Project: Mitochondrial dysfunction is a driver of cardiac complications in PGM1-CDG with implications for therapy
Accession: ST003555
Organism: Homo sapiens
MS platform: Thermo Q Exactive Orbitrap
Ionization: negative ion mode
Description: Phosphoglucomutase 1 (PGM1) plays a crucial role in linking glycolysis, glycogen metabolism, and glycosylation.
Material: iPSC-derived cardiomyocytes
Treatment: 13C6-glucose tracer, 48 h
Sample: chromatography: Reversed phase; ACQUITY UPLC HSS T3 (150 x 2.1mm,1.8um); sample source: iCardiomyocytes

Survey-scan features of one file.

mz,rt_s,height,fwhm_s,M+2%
301.055,89,8.6e5,3,-
453.133,89,8.4e5,3,-
111.020,89,8.2e5,5,-
95.025,89,7.2e5,6,-
261.081,89,5.6e5,3,-
132.043,89,5.4e5,4,-
260.998,89,5.3e5,3,-
258.050,89,5.2e5,3,-
469.107,89,5.1e5,3,-
268.104,89,5.0e5,5,-
134.056,89,4.9e5,3,-
334.125,89,4.9e5,5,-
325.125,90,1.5e7,3,6
299.097,90,1.1e7,3,7
331.145,90,8.0e6,5,6
104.035,90,6.8e6,4,-
149.075,90,5.2e6,2,-
271.114,90,3.8e6,5,-
315.071,90,2.7e6,3,7
239.017,90,2.6e6,5,-
316.116,90,2.5e6,5,-
272.086,90,2.3e6,5,18
105.039,90,2.0e6,3,-
277.134,90,1.9e6,6,-
145.059,90,1.5e6,2,-
106.042,90,1.4e6,3,-
467.149,90,1.3e6,3,-
388.149,90,1.0e6,3,-
391.159,90,9.5e5,3,-
330.142,90,9.1e5,4,-
275.096,90,7.1e5,3,-
263.100,90,6.6e5,2,-
328.135,90,6.0e5,3,-
242.080,90,5.5e5,4,-
329.138,90,4.9e5,3,-
146.065,90,1.6e7,4,30
313.113,90,1.4e7,3,11
127.051,90,1.2e7,3,6
118.051,90,1.1e7,2,-
291.131,90,6.3e6,3,12
214.049,90,5.5e6,3,8
277.115,90,3.8e6,3,-
150.079,90,3.6e6,4,-
217.059,90,3.5e6,3,-
329.086,90,3.0e6,3,12
402.165,90,2.1e6,3,9
405.175,90,2.1e6,3,-
259.101,90,1.7e6,3,-
481.165,90,1.3e6,3,-
243.039,90,8.3e5,8,-
497.139,90,8.0e5,3,-
483.123,90,7.3e5,3,-
125.036,90,6.0e5,4,-
128.036,91,6.8e6,5,5
154.062,91,4.2e6,8,-
310.114,91,2.2e6,5,-
88.041,91,2.0e6,5,-
298.102,91,1.5e6,3,77
90.047,91,1.2e6,3,-
212.054,91,1.0e6,6,-
276.063,91,5.8e5,3,-
276.120,91,5.0e5,3,-
494.118,91,4.8e5,3,-
101.072,91,4.7e5,4,-
286.102,92,3.4e6,3,-
327.140,92,2.5e6,3,5
124.008,92,2.4e6,3,-
316.134,92,1.3e6,5,-
302.076,92,9.4e5,3,-
108.013,92,8.9e5,3,-
273.129,92,7.7e5,3,-
312.130,92,6.5e5,3,-
264.120,92,5.9e5,3,-
249.109,92,5.5e5,3,-
300.130,92,6.0e6,3,-
304.134,92,5.6e6,3,-
298.114,92,5.3e6,5,-
181.072,92,4.3e6,3,-
200.054,92,9.6e5,4,-
259.091,92,6.4e5,2,-
306.150,92,4.9e5,3,-
116.047,93,6.5e5,3,-
156.013,93,3.2e6,89,-
164.039,93,8.9e5,3,-
268.010,93,5.8e5,22,-
413.170,94,1.0e6,3,-
499.219,94,6.5e5,4,-
262.001,94,5.4e5,14,-
250.985,94,5.3e5,19,-
249.978,94,1.3e6,9,-
116.063,94,7.9e5,2,-
116.929,96,1.0e7,2,-
294.119,96,3.7e6,3,8
118.070,96,3.7e6,3,-
117.066,96,3.0e6,3,-
119.073,96,2.3e6,3,-
300.139,96,1.8e6,3,-
196.059,96,1.6e6,3,-
291.016,96,7.3e5,3,-
290.018,96,5.1e5,3,-
